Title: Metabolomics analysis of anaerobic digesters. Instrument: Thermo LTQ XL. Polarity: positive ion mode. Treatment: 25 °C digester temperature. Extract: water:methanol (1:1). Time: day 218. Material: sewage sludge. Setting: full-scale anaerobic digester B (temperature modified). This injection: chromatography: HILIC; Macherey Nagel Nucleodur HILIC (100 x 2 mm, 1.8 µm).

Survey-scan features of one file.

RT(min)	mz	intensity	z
11.30	106.971	2.7e4	-
11.30	268.988	2.4e4	-
11.30	453.136	1.9e4	-
11.31	82.945	4.2e4	-
11.31	450.651	4.0e4	-
11.31	426.987	3.5e4	-
11.31	451.648	2.0e4	-
11.31	99.360	1.7e4	-
11.31	107.966	1.4e4	-
11.31	101.071	9.5e3	-
11.33	331.081	4.7e4	-
11.33	123.092	1.5e4	-
11.34	64.016	1.3e5	-
11.34	597.172	2.7e4	-
11.34	483.623	2.5e4	-
11.34	64.008	1.8e4	-
11.34	93.809	1.6e4	-
11.36	530.981	3.1e4	-
11.36	235.072	1.2e4	-
11.36	286.105	9.9e3	-
11.37	287.117	1.0e5	-
11.37	344.984	9.7e4	-
11.37	325.069	2.1e4	-
11.39	122.964	3.6e4	-
11.39	508.990	2.3e4	-
11.40	330.060	2.8e4	-
11.40	484.123	1.5e4	-
11.41	269.006	2.7e4	-
11.43	434.009	2.9e4	-
11.43	375.250	2.7e4	-
11.43	254.983	2.5e4	-
11.43	121.974	2.0e4	-
11.43	277.062	1.9e4	-
11.43	611.174	1.1e4	-
11.44	59.060	4.2e5	-
11.44	164.947	1.8e4	-
11.47	88.075	4.5e4	-
11.47	286.108	1.9e4	-
11.47	105.006	1.6e4	-
11.49	326.067	3.3e4	-
11.49	104.076	1.4e4	-
11.50	81.987	4.8e4	-
11.50	187.003	3.1e4	-
11.50	391.103	2.3e4	-
11.50	268.976	1.4e4	-
11.52	121.969	2.2e4	-
11.52	495.086	1.9e4	-
11.53	60.044	3.7e5	-
11.53	96.921	2.8e4	-
11.53	176.103	1.7e4	-
11.55	453.135	2.2e4	-
11.55	198.085	1.2e4	-
11.55	121.004	1.1e4	-
11.56	148.060	9.7e4	-
11.56	192.024	3.1e4	-
11.57	366.975	1.7e5	-
11.57	325.072	7.0e4	-
11.57	220.941	1.8e4	-
11.57	364.091	1.8e4	-
11.57	610.179	1.3e4	-
11.57	262.925	1.3e4	-
11.57	118.086	8.7e3	-
11.59	412.081	2.4e5	-
11.59	82.945	3.3e4	-
11.59	214.006	1.6e4	-
11.60	104.110	1.7e4	-
11.60	453.586	9.2e3	-
11.62	98.919	1.3e4	-
11.63	60.044	4.0e5	-
11.63	448.978	7.2e4	-
11.63	460.621	2.7e4	-
11.63	382.949	2.5e4	-
11.63	286.107	1.5e4	-
11.63	567.328	1.3e4	-
11.65	216.063	4.9e4	-
11.65	165.113	4.1e4	-
11.65	186.988	2.7e4	-
11.65	320.094	2.2e4	-
11.65	187.004	1.9e4	-
11.65	80.993	1.7e4	-
11.65	277.062	1.4e4	-
11.65	62.060	1.3e4	-
11.65	104.138	1.2e4	-
11.66	494.083	1.1e5	-
11.66	82.026	5.1e4	-
11.66	260.928	3.7e4	-
11.66	96.921	3.2e4	-
11.66	463.625	2.8e4	2
11.66	105.007	2.5e4	-
11.66	164.947	1.3e4	-
11.68	238.045	3.2e4	-
11.68	203.972	3.1e4	-
11.68	214.083	1.1e4	-
11.71	452.635	4.4e4	-
11.71	173.788	1.5e4	-
11.72	308.102	5.9e4	-
11.72	204.967	4.5e4	-
11.72	286.970	3.7e4	-
11.72	451.616	2.2e4	-
11.72	371.080	2.1e4	-
11.72	386.073	1.7e4	-
11.72	451.647	1.7e4	-
11.72	388.036	1.2e4	-
11.72	106.045	1.1e4	-
11.74	300.946	7.4e4	-
11.74	406.073	6.5e4	-
11.74	413.085	3.5e4	-
11.74	286.106	2.8e4	-
11.74	140.002	2.6e4	-
11.74	242.961	2.1e4	-
11.75	180.987	7.9e4	-
11.75	360.958	3.8e4	-
11.75	308.087	3.2e4	-
11.75	382.950	3.1e4	-
11.75	443.628	3.0e4	-
11.75	510.057	2.9e4	-
11.75	595.197	2.7e4	-
11.75	367.978	1.9e4	-
11.75	508.990	1.8e4	-
11.75	289.112	1.7e4	-
11.75	302.944	1.7e4	-
11.75	146.093	8.3e3	-
11.76	218.943	1.2e5	-
11.76	346.051	9.4e4	1
11.76	122.964	8.1e4	-
11.76	82.026	5.2e4	-
11.76	96.922	3.9e4	-
11.76	483.622	3.4e4	-
11.76	451.150	2.3e4	-
11.76	106.996	1.9e4	-
11.76	178.924	1.6e4	-
11.76	491.609	1.5e4	-
11.76	392.095	1.4e4	-
11.76	93.809	9.3e3	-
11.78	428.055	4.7e4	-
11.78	148.034	1.6e4	-
11.79	104.070	1.3e5	-
11.79	609.175	6.9e4	1
11.79	220.941	2.1e4	-
11.79	453.136	1.2e4	-
11.79	434.007	1.1e4	-
11.81	597.172	2.4e4	-
11.81	233.035	2.3e4	-
11.81	144.927	2.1e4	-
11.82	195.079	1.8e5	-
11.82	325.073	9.7e4	1
11.82	217.061	8.8e4	-
11.82	212.106	3.2e4	-
11.82	120.964	2.9e4	-
11.82	324.078	1.3e4	-
11.82	120.962	1.2e4	-
11.84	326.067	9.5e4	-
11.84	81.987	7.6e4	-
11.84	239.043	2.9e4	-
11.84	134.117	1.5e4	-
11.84	374.962	1.2e4	-
11.85	594.205	3.9e4	-
11.85	114.091	1.5e4	-
11.87	309.099	2.3e5	-
11.87	450.650	3.9e4	-
11.87	286.107	2.9e4	-
11.87	156.042	2.5e4	-
11.87	368.973	1.4e4	-
11.87	308.112	1.2e4	-
11.90	269.003	1.5e4	-
11.91	96.921	4.9e4	-
11.91	362.025	1.7e4	-
11.91	324.076	1.6e4	-
11.91	453.137	1.1e4	-
11.91	194.559	9.7e3	-
11.93	331.081	4.2e4	-
11.93	310.099	3.0e4	-
11.93	308.088	2.8e4	-
11.93	104.976	2.6e4	-
11.93	288.116	2.5e4	-
11.93	382.028	1.8e4	-
11.93	196.083	1.3e4	-
11.93	105.002	1.1e4	-
11.93	347.032	1.0e4	-
11.94	76.075	5.5e4	-
11.94	366.054	3.4e4	-
11.94	98.919	3.0e4	-
11.94	101.071	1.9e4	-
11.94	222.152	1.6e4	-
11.94	246.951	1.3e4	-
11.94	65.012	1.3e4	-
11.94	164.105	1.1e4	-
11.94	178.924	1.1e4	-
11.95	64.015	5.3e4	-
11.95	308.933	1.3e4	-
11.95	348.048	1.0e4	-
11.97	74.096	4.8e4	-
11.97	120.964	3.7e4	-
11.97	286.122	2.4e4	-
11.97	594.205	1.8e4	-
11.97	279.159	1.5e4	-
12.00	286.107	2.6e4	-
12.00	176.103	1.3e4	-
12.00	120.970	1.1e4	-
12.00	104.981	7.9e3	-
